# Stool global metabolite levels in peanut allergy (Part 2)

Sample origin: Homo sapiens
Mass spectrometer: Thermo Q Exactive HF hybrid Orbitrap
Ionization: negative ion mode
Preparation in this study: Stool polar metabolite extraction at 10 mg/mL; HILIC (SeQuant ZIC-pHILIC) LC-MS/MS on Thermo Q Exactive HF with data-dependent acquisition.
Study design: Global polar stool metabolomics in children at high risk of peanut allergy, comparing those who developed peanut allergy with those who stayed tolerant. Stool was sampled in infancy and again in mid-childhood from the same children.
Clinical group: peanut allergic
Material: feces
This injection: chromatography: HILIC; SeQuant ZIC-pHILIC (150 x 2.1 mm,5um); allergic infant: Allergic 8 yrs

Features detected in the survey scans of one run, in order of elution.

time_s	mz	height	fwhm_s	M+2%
289	125.0347	8.7e5	28	-
289	87.0294	4.3e5	5	-
294	119.0162	1.9e6	29	-
297	87.0585	2.2e6	7	-
297	87.0290	1.4e6	7	-
297	106.0401	2.3e5	9	-
298	216.0332	4.1e6	18	3
298	229.0805	2.4e5	68	-
300	285.1706	4.2e5	61	-
301	186.0224	3.8e5	22	-
301	201.1238	3.6e5	43	-
301	144.9747	2.6e5	27	-
305	87.0290	2.7e6	9	-
305	165.0922	2.3e5	8	-
306	87.0295	3.5e6	12	-
306	100.9845	2.8e5	12	-
306	220.0608	2.8e5	32	-
307	121.0647	3.8e5	9	-
310	87.0586	4.4e6	7	-
311	100.9844	3.0e5	20	-
311	233.0661	2.2e5	43	-
313	121.0649	5.4e5	8	-
313	196.0608	5.1e5	22	-
314	87.0440	3.2e8	28	-
314	186.0223	3.8e5	14	-
314	271.0823	2.2e5	44	-
316	87.0350	2.9e5	8	-
317	87.0522	2.9e5	25	-
317	87.0731	2.4e5	18	-
317	87.0541	2.4e5	14	-
319	87.0297	4.0e6	7	-
319	253.1078	4.1e5	19	-
319	169.0168	3.5e5	17	-
319	203.0557	2.5e5	26	-
320	165.0550	6.7e7	26	-
320	119.0493	3.5e5	19	-
320	231.1347	2.8e5	30	-
320	186.0228	2.8e5	7	-
321	87.0587	3.9e6	14	-
321	184.0609	8.6e5	35	-
321	196.0610	4.3e5	11	-
321	185.0561	3.9e5	22	-
321	211.0606	2.2e5	24	-
322	121.0650	8.2e5	8	-
322	165.0926	6.7e5	11	-
324	345.2280	5.5e5	20	-
325	119.0493	3.0e5	9	-
327	172.1097	9.2e5	16	-
328	193.0351	5.3e5	24	-
329	122.0237	8.0e6	24	-
329	87.0587	8.4e5	5	-
329	121.0650	5.7e5	8	-
329	238.0718	4.2e5	24	-
331	190.0505	1.2e7	25	-
331	87.0590	8.9e5	8	-
331	289.0927	2.2e5	33	-
333	87.0296	6.6e5	9	-
333	156.0660	5.4e5	24	-
333	123.0273	2.6e5	19	-
334	87.0587	5.6e5	9	-
336	191.0538	9.1e5	21	-
339	166.0173	3.4e6	19	2
339	173.0450	1.2e6	23	-
339	229.0714	2.2e5	32	-
346	112.9846	1.7e6	56	-
348	147.0655	2.1e6	20	2
348	236.0563	6.8e5	15	-
349	111.0190	6.2e6	17	1
349	231.0509	1.3e6	18	-
349	159.0294	4.5e5	20	-
349	188.0925	3.6e5	30	-
351	143.0454	1.5e6	16	-
351	115.0392	2.5e5	23	-
352	153.0186	1.2e6	15	-
355	100.9846	5.6e5	45	-
355	103.0391	3.7e5	18	-
355	144.9748	2.6e5	55	-
357	165.0412	8.8e5	13	-
359	114.0676	4.0e6	40	-
359	229.1444	2.9e6	40	-
359	214.0177	1.2e6	16	-
359	186.0768	8.6e5	24	-
360	184.0611	6.9e5	23	-
360	114.5693	4.4e5	17	-
360	113.0598	3.3e5	28	-
361	152.0347	4.9e5	23	-
361	87.0077	4.0e5	20	-
361	134.0465	3.8e5	16	-
363	201.0877	2.6e5	28	-
364	199.0608	3.4e5	23	-
364	131.0706	2.8e5	24	-
368	177.0222	3.1e5	19	-
370	185.0675	2.0e6	15	-
370	73.0393	7.2e5	10	-
375	155.0012	3.9e5	15	-
376	161.0448	4.3e6	21	-
376	227.1285	4.0e5	29	-
377	73.0171	1.9e6	10	-
380	177.0398	2.7e6	18	1
380	73.0397	2.0e6	4	1
380	144.0294	4.4e5	19	-
381	218.1031	6.7e6	24	-
381	294.0440	8.0e5	16	-
381	221.0661	2.2e5	22	-
382	73.0284	1.5e8	20	-
382	74.0316	5.5e6	20	-
382	163.0606	1.1e6	19	-
382	205.0711	2.3e5	25	-
384	73.0171	1.9e6	12	-
384	73.0396	1.8e6	10	-
384	73.0402	6.2e5	10	-
385	157.0863	1.9e6	17	-
387	73.0398	1.5e6	10	-
387	228.0331	8.0e5	16	4
387	188.0558	6.3e5	17	-
388	73.0174	1.2e6	10	-
388	283.1185	6.1e5	19	-
388	134.0464	2.3e5	16	-
391	215.0558	5.8e5	46	-
391	235.0819	4.5e5	49	-
392	329.1030	4.1e5	13	-
394	130.0502	4.1e5	17	-
394	82.9530	2.3e5	10	-
394	251.0781	2.2e5	23	-
394	164.0474	2.2e5	10	-
398	133.0497	3.1e6	18	-
398	151.0393	2.1e6	15	-
398	107.0492	2.0e6	16	-
398	159.0293	2.5e5	16	-
399	121.0285	1.8e6	16	-
399	93.0335	7.5e5	20	-
399	181.0502	4.7e5	15	-
399	173.0451	4.0e5	19	-
399	233.0664	2.5e5	45	-
401	117.0548	5.7e5	18	-
402	187.0719	4.3e6	18	-
402	144.0660	2.8e5	20	-
406	185.0451	1.7e6	17	-
410	103.0391	6.4e5	17	-
410	243.0621	3.2e5	20	-
411	111.0190	1.2e6	20	-
415	194.9965	1.9e6	17	2
419	139.0506	2.2e5	19	-
420	160.0610	4.6e5	19	-
422	164.0710	1.6e6	16	1
422	174.0984	9.5e5	15	-
425	254.0669	2.5e5	22	-
429	172.0609	3.9e6	23	-
429	159.0294	2.2e5	26	-
430	135.0303	3.9e6	19	-
434	243.1237	3.1e5	28	-
434	245.1392	2.5e5	29	-
436	91.0389	1.9e6	15	-
436	191.0556	3.7e5	28	-
439	253.1195	1.8e6	18	-
439	200.0561	2.2e5	27	-
442	305.0879	5.2e5	27	-
451	180.0522	5.3e5	16	-
451	135.0114	4.5e5	17	4
453	146.9653	3.3e5	14	-
455	181.0362	1.1e6	14	-
455	184.0611	5.0e5	19	-
455	247.0570	2.7e5	16	-
456	123.9879	3.9e5	17	-
458	130.0864	3.2e6	20	-
458	137.1037	1.0e6	15	-
458	355.0995	4.2e5	11	-
459	292.1040	1.9e6	11	-
459	245.1394	6.4e5	13	-
459	201.1130	6.3e5	25	-
459	119.0341	6.1e5	11	-
459	184.0723	6.0e5	9	-
459	122.0652	3.8e5	7	-
459	140.0346	2.8e5	9	-
464	269.0416	4.3e6	8	1
464	128.0343	3.4e6	12	-
464	237.0978	1.5e6	19	2
464	147.0655	5.7e5	13	7
464	111.0191	3.5e5	15	-
464	331.1186	3.4e5	15	-
464	173.0814	2.2e5	13	-
466	155.0091	1.6e6	10	-
466	139.0505	7.8e5	13	-
466	205.9916	3.5e5	8	-
468	265.0677	1.8e6	15	-
468	202.1223	6.6e5	7	-
468	162.0553	4.6e5	7	-
468	230.0666	3.7e5	13	-
469	206.0994	3.6e5	11	-
469	214.0716	3.2e5	21	-
469	135.0304	2.8e5	18	-
469	228.0276	2.3e5	13	-
471	206.0453	4.3e7	16	-
471	409.1253	5.4e6	11	2
471	267.0735	2.2e6	18	-
471	329.1031	1.0e6	15	-
471	164.0472	9.9e5	16	-
471	202.0210	9.4e5	18	-
471	270.0983	4.3e5	15	-
473	202.0717	1.5e8	17	1
